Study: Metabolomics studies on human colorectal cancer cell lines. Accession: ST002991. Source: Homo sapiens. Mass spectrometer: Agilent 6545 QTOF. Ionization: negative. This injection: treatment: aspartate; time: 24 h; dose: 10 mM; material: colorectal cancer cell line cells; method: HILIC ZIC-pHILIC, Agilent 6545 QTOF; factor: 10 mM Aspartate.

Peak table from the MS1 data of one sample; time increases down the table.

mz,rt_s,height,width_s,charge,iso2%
166.054,830,9.1e3,248,-,-
204.913,830,3.5e3,87,-,-
310.901,830,2.8e3,62,-,-
232.942,832,5.8e3,69,-,-
96.988,832,3.0e3,11,-,-
295.002,832,2.9e3,39,-,-
96.979,833,5.7e3,88,-,-
294.907,835,2.5e3,7,-,-
159.081,836,5.6e3,20,-,-
418.099,840,5.4e3,3,1,-
326.035,840,4.8e3,8,-,-
159.066,842,8.7e3,26,-,-
394.998,842,4.4e3,4,-,-
156.064,842,3.2e3,19,-,-
255.152,844,3.2e3,15,-,-
149.060,844,6.0e3,20,-,-
255.132,844,5.9e3,15,1,-
231.004,844,5.3e3,143,-,-
277.091,844,2.6e3,15,-,-
149.045,845,1.1e4,20,-,-
494.993,845,4.6e3,34,-,-
444.995,846,3.9e3,37,-,-
122.098,847,1.2e4,20,-,-
418.099,848,4.5e3,10,-,-
105.019,848,3.1e3,20,-,-
113.024,848,2.5e3,16,-,-
562.899,848,8.4e3,12,-,-
290.037,848,4.0e3,23,-,-
373.083,850,3.7e3,25,1,-
808.117,850,2.6e3,15,-,-
122.982,852,4.0e3,88,-,-
253.116,852,3.5e3,11,-,-
435.106,852,3.9e3,32,1,-
326.051,852,3.0e3,12,-,-
311.188,852,2.5e3,16,-,-
212.041,853,3.8e3,20,-,-
222.044,853,2.6e3,19,-,-
281.002,854,4.7e3,206,-,-
154.050,855,3.0e3,10,-,-
203.091,855,2.7e3,12,-,-
212.023,856,7.3e3,18,-,-
177.040,857,5.0e3,29,-,-
258.940,857,3.2e3,34,-,-
177.056,857,2.9e3,27,-,-
120.053,858,5.2e3,13,-,-
189.033,858,4.0e3,60,-,-
433.067,858,2.5e3,28,-,-
394.998,859,5.3e3,19,-,-
167.087,859,4.6e3,22,-,-
189.031,859,3.8e3,11,-,-
211.061,860,8.7e3,20,-,-
233.038,861,3.2e3,21,-,-
211.078,861,4.0e3,20,-,-
167.071,862,1.0e4,24,-,-
416.112,862,4.2e3,16,-,-
175.061,862,4.1e3,12,-,-
373.082,862,3.1e3,18,-,-
205.100,863,1.1e4,14,1,-
298.913,863,2.6e3,149,-,-
161.055,863,2.7e3,20,-,-
247.456,863,2.7e3,9,-,-
251.120,864,6.8e3,20,-,-
251.101,865,1.1e4,21,-,-
115.072,865,6.9e3,18,-,-
295.001,865,2.5e3,8,-,-
174.971,866,2.5e3,13,-,-
154.049,867,3.7e3,14,-,-
267.050,867,4.5e3,12,-,-
173.081,867,3.1e3,19,-,-
258.941,867,2.6e3,11,-,-
267.071,867,2.5e3,18,-,-
162.041,869,3.8e3,18,-,-
288.020,869,3.4e3,22,-,-
132.030,869,2.6e3,11,-,-
189.046,869,2.5e3,10,-,-
191.015,870,2.7e3,10,-,-
290.087,871,2.8e3,22,-,-
373.085,873,2.9e3,16,-,-
154.037,873,3.1e3,5,-,-
394.998,874,4.2e3,8,-,-
117.019,874,3.0e3,27,-,-
288.075,875,4.6e3,9,-,-
295.002,876,2.4e3,18,-,-
333.994,878,2.6e3,14,-,-
120.053,878,5.5e3,10,-,-
75.009,878,4.7e3,16,-,-
238.007,878,4.7e3,19,-,-
243.062,878,4.3e3,24,-,-
308.994,879,6.9e3,17,-,-
75.020,879,2.4e3,20,-,-
335.012,880,4.3e3,13,-,-
416.112,880,4.0e3,11,-,-
243.082,880,2.7e3,24,-,-
386.971,880,2.7e3,14,1,-
334.992,881,8.4e3,19,1,-
288.076,881,5.6e3,9,-,-
309.015,881,3.5e3,17,-,-
444.995,881,3.4e3,13,-,-
308.013,881,3.3e3,15,-,-
174.972,881,2.9e3,14,-,-
239.022,882,8.8e3,19,-,-
317.002,882,3.5e3,12,-,-
435.106,882,3.3e3,28,-,-
603.987,882,2.5e3,13,-,-
316.981,883,6.4e3,18,-,-
242.041,883,4.8e3,26,-,-
130.023,884,2.9e3,28,-,-
218.022,884,2.8e3,23,-,-
194.989,884,2.5e3,49,-,-
238.127,884,2.7e3,54,-,-
187.061,885,3.5e3,18,-,-
303.058,885,3.2e3,13,-,-
265.044,886,3.5e3,20,-,-
258.939,886,3.0e3,14,-,-
305.065,886,2.8e3,32,-,-
399.119,887,3.4e3,10,-,-
242.059,887,2.5e3,11,-,-
85.041,888,1.2e4,31,-,-
140.071,888,4.3e3,28,-,-
355.055,888,4.4e3,7,-,-
151.061,889,2.5e3,23,-,-
120.053,890,5.0e3,16,-,-
394.998,890,4.1e3,7,-,-
384.126,890,7.7e3,16,1,-
405.104,890,6.2e3,20,-,-
305.044,890,4.9e3,33,-,-
572.079,890,3.0e3,20,-,-
168.040,891,5.1e3,18,-,-
356.034,891,4.0e3,18,-,-
203.054,891,3.4e3,30,-,-
202.066,892,7.4e3,28,-,-
399.096,892,6.6e3,16,-,-
78.960,892,5.2e3,15,-,-
384.148,892,4.4e3,14,-,-
174.972,892,3.5e3,10,-,-
124.029,892,2.6e3,16,-,-
418.099,892,4.7e3,9,-,-
421.078,892,3.8e3,20,-,-
61.003,892,2.5e3,28,-,-
335.049,893,1.0e4,14,1,-
335.070,893,5.4e3,14,-,-
152.996,893,4.3e3,14,-,-
494.994,893,3.9e3,19,-,-
148.040,893,3.8e3,23,-,-
341.193,893,3.4e3,14,-,-
427.086,893,3.1e3,18,-,-
182.088,893,2.9e3,13,-,-
93.034,894,2.7e3,28,-,-
391.153,894,2.7e3,13,-,-
166.014,894,8.8e3,22,-,-
163.040,894,6.8e3,21,-,-
163.056,894,3.7e3,23,-,-
73.030,894,3.0e3,18,-,-
363.153,894,2.8e3,16,-,-
355.033,895,7.4e3,25,-,-
171.004,895,6.8e3,23,-,-
341.172,895,5.6e3,16,-,-
124.015,895,4.8e3,16,-,-
192.030,895,3.0e3,28,-,-
101.036,896,6.5e3,21,-,-
182.032,896,4.8e3,18,-,-
161.046,896,3.1e3,35,-,-
413.070,896,2.6e3,14,-,-
166.028,896,5.5e3,22,-,-
348.092,896,2.8e3,20,-,-
419.007,896,2.5e3,15,-,-
60.993,897,4.7e3,22,-,-
116.007,898,3.8e3,24,-,-
222.116,898,2.9e3,14,-,-
222.098,899,5.3e3,17,-,-
71.024,900,9.8e3,24,-,-
235.971,900,2.8e3,36,-,-
232.093,901,3.0e3,32,-,-
283.078,901,5.9e3,20,-,-
189.032,902,5.0e3,51,-,-
356.037,902,2.9e3,5,-,-
283.097,903,3.1e3,22,-,-
211.001,905,4.2e3,17,-,-
189.076,905,2.8e3,68,-,-
233.038,906,3.8e3,59,-,-
252.062,907,3.8e3,22,-,-
145.062,907,2.8e3,18,-,-
394.998,907,4.3e3,14,-,-
435.106,909,4.1e3,14,-,-
174.957,909,1.0e4,33,-,-
144.045,909,4.6e3,30,-,-
136.951,911,7.3e3,36,-,-
204.913,911,2.6e3,30,-,-
139.998,911,2.5e3,87,-,-
163.024,912,3.7e3,21,-,-
155.947,913,6.9e3,31,-,-
644.958,913,3.2e3,64,-,-
100.934,913,3.0e3,51,-,-
164.038,914,7.4e3,19,-,-
164.054,914,4.3e3,21,-,-
235.972,914,3.2e3,18,-,-
328.924,914,2.6e3,35,-,-
328.905,915,3.4e3,66,-,-
391.907,915,2.9e3,24,-,-
313.952,916,7.0e3,28,-,-
173.974,916,6.6e3,36,-,-
112.016,916,3.5e3,47,-,-
331.000,916,3.0e3,168,-,-
338.002,916,3.0e3,18,-,-
189.034,917,4.1e3,8,-,-
326.052,917,3.9e3,14,-,-
122.968,917,6.4e3,33,-,-
188.939,917,5.8e3,24,-,-
411.090,917,3.8e3,45,-,-
234.926,917,3.3e3,6,-,-
292.911,918,5.4e3,22,-,-
122.983,918,3.0e3,33,-,-
526.067,918,2.7e3,26,-,-
408.067,918,2.5e3,18,-,-
478.064,918,2.4e3,21,-,-
310.902,919,6.2e3,29,-,-
156.945,919,4.7e3,7,-,-
155.962,919,2.9e3,32,-,-
418.098,919,4.9e3,5,-,-
1047.906,919,3.1e3,38,-,-
102.056,920,2.6e3,89,-,-
127.026,921,2.7e3,49,-,-
166.070,921,3.9e3,3,-,-
228.931,921,3.6e3,24,-,-
280.103,921,3.5e3,16,-,-
561.877,921,3.3e3,37,-,-
111.001,921,2.6e3,18,-,-
156.960,921,2.5e3,9,-,-
239.158,922,3.4e3,33,-,-
188.955,922,2.5e3,33,-,-
165.055,923,1.2e4,14,-,-
292.891,923,9.4e3,25,-,-
315.930,923,2.4e3,28,-,-
353.079,924,7.1e3,51,1,-
526.040,924,3.6e3,22,-,-
114.069,924,2.5e3,42,-,-
310.922,925,2.9e3,10,-,-
325.046,925,2.6e3,33,-,-
242.052,926,5.0e3,14,-,-
156.947,926,3.8e3,9,-,-
120.053,926,4.9e3,11,-,-
234.923,926,3.7e3,26,-,-
294.903,926,3.0e3,24,-,-
242.070,926,2.7e3,16,-,-
233.943,927,3.3e3,41,-,-
282.039,927,2.7e3,11,-,-
338.907,928,2.5e3,51,-,-
326.031,929,6.7e3,89,-,-
234.926,930,4.7e3,5,-,-
394.997,930,3.9e3,9,-,-
181.006,930,2.7e3,75,-,-
170.848,932,7.5e3,22,-,-
89.036,932,5.8e3,22,-,-
290.109,932,3.4e3,24,-,-
444.995,932,3.2e3,7,-,-
143.035,932,2.9e3,30,-,-
212.932,932,2.8e3,24,-,-
180.062,932,2.4e3,5,-,-
168.836,932,1.1e4,23,-,-
179.072,932,7.7e3,19,-,-
290.088,932,7.3e3,22,-,-
494.992,932,3.8e3,7,-,-
89.024,933,1.2e4,25,-,-
113.024,933,5.0e3,20,-,-
196.903,933,2.8e3,27,-,-
87.020,933,2.8e3,25,-,-
172.846,934,7.9e3,18,-,-
179.034,934,6.4e3,18,-,-
209.934,934,9.4e3,43,-,-
168.851,934,5.4e3,23,-,-
234.923,934,5.1e3,8,-,-
287.930,934,2.8e3,45,-,-
113.037,934,2.7e3,24,-,-
289.907,934,2.5e3,18,-,-
288.974,935,8.3e3,45,-,-
336.898,935,4.8e3,74,-,-
125.899,935,3.8e3,16,-,-
174.844,935,3.1e3,40,-,-
664.115,935,3.0e3,18,1,-
218.051,935,2.6e3,15,-,-
362.007,935,2.5e3,14,-,-
326.057,936,4.4e3,6,-,-
288.993,936,4.1e3,20,-,-
123.916,936,2.9e3,19,-,-
127.948,936,2.5e3,74,-,-
138.018,936,2.5e3,26,-,-
788.086,936,7.9e3,18,-,-
383.051,936,7.6e3,17,-,-
214.072,936,6.1e3,43,-,-
171.832,936,4.2e3,32,-,-
211.931,936,4.2e3,43,-,-
508.060,936,2.6e3,49,2,-
382.570,937,1.2e4,17,2,-
216.036,937,9.6e3,18,-,-
283.029,937,8.8e3,23,-,-
174.828,937,7.2e3,18,-,-
283.048,937,4.7e3,16,-,-
367.104,937,3.9e3,24,-,-
810.068,937,3.8e3,16,-,-
194.905,937,3.4e3,47,-,-
169.849,937,3.2e3,32,-,-
282.035,937,3.0e3,8,-,-
134.881,938,6.4e3,5,-,-
138.000,938,4.9e3,118,-,-
214.089,938,3.0e3,45,-,-
419.078,938,2.6e3,174,-,-
373.104,938,2.6e3,39,-,-
361.028,938,4.9e3,27,-,-
360.009,938,3.0e3,17,-,-
190.997,938,2.5e3,252,-,-
78.967,939,4.7e3,11,-,-
617.100,939,3.3e3,30,-,-
242.961,939,3.0e3,34,-,-
353.099,939,2.8e3,7,-,-
229.071,939,2.5e3,13,-,-
390.018,940,3.2e3,12,-,-
608.101,940,2.6e3,24,-,-
258.921,940,1.0e4,89,-,-
257.818,940,4.7e3,22,-,-
238.978,940,4.3e3,124,-,-
526.062,940,3.2e3,17,-,-
350.887,940,3.1e3,41,-,-
176.825,940,2.4e3,23,-,-
436.086,941,1.1e4,24,-,-
361.006,941,9.5e3,26,-,-
191.066,941,7.8e3,28,-,-
92.928,941,7.5e3,23,-,-
175.061,941,3.9e3,25,-,-
92.940,941,3.9e3,26,-,-
319.005,941,2.8e3,16,-,-
789.087,941,2.6e3,19,-,-
205.034,941,2.4e3,18,-,-
344.040,942,8.1e3,26,-,-
94.925,942,6.6e3,24,-,-
312.907,942,5.6e3,26,-,-
258.981,942,5.3e3,11,-,-
344.063,942,4.9e3,26,-,-
258.999,942,2.9e3,5,-,-
463.969,942,2.4e3,15,-,-
436.109,942,6.0e3,14,-,-
208.025,942,5.5e3,21,-,-
434.121,942,4.7e3,7,-,-
167.836,942,4.7e3,32,-,-
391.092,942,4.2e3,32,-,-
342.046,942,4.0e3,33,-,-
251.030,942,3.7e3,24,-,-
655.158,942,3.6e3,10,-,-
528.003,942,3.6e3,20,-,-
97.042,942,3.6e3,14,-,-
325.204,942,3.4e3,27,-,-
309.121,942,2.8e3,12,-,-
462.091,942,2.7e3,26,-,-
259.001,942,2.5e3,14,-,-
259.932,942,2.5e3,36,-,-
528.032,942,2.4e3,20,-,-
254.881,943,5.2e3,21,-,-
160.033,943,4.0e3,12,-,-
87.009,943,3.9e3,28,-,-
150.889,943,2.6e3,28,-,-
616.061,943,2.6e3,59,-,-
137.986,944,9.0e3,111,-,-
97.030,944,7.2e3,13,-,-
171.012,944,5.5e3,50,-,-
258.939,944,5.2e3,39,-,-
260.980,944,4.9e3,13,-,-
305.044,944,4.5e3,25,-,-
189.037,944,4.0e3,37,-,-
652.084,944,3.7e3,20,1,-
94.937,944,3.4e3,24,-,-
260.999,944,3.1e3,10,-,-
330.938,944,2.5e3,12,-,-
305.064,944,2.4e3,27,-,-
170.997,944,1.0e4,53,-,-
169.833,944,6.2e3,31,-,-
252.998,944,4.9e3,17,-,-
373.082,944,4.9e3,133,-,-
297.152,944,3.2e3,27,-,-
516.571,944,2.6e3,10,-,-
195.810,945,1.2e4,18,-,-
715.098,945,1.1e4,15,-,-
134.880,945,1.1e4,20,-,-
132.882,945,1.0e4,23,-,-
199.804,945,7.8e3,17,-,-
520.042,945,7.0e3,7,-,-
160.842,945,4.8e3,18,-,-
339.199,945,4.6e3,24,-,-
199.821,945,3.4e3,19,-,-
451.075,945,2.8e3,28,-,-
332.915,945,2.8e3,23,-,-
579.987,945,2.8e3,14,-,-
171.848,945,2.7e3,23,-,-
160.857,945,2.6e3,18,-,-
339.220,945,2.5e3,19,-,-
835.151,945,2.4e3,22,-,-
311.167,946,7.6e3,25,-,-
197.824,946,7.2e3,18,-,-
195.827,946,5.8e3,17,-,-
257.938,946,5.0e3,49,-,-
597.996,946,4.2e3,14,-,-
311.188,946,3.9e3,25,-,-
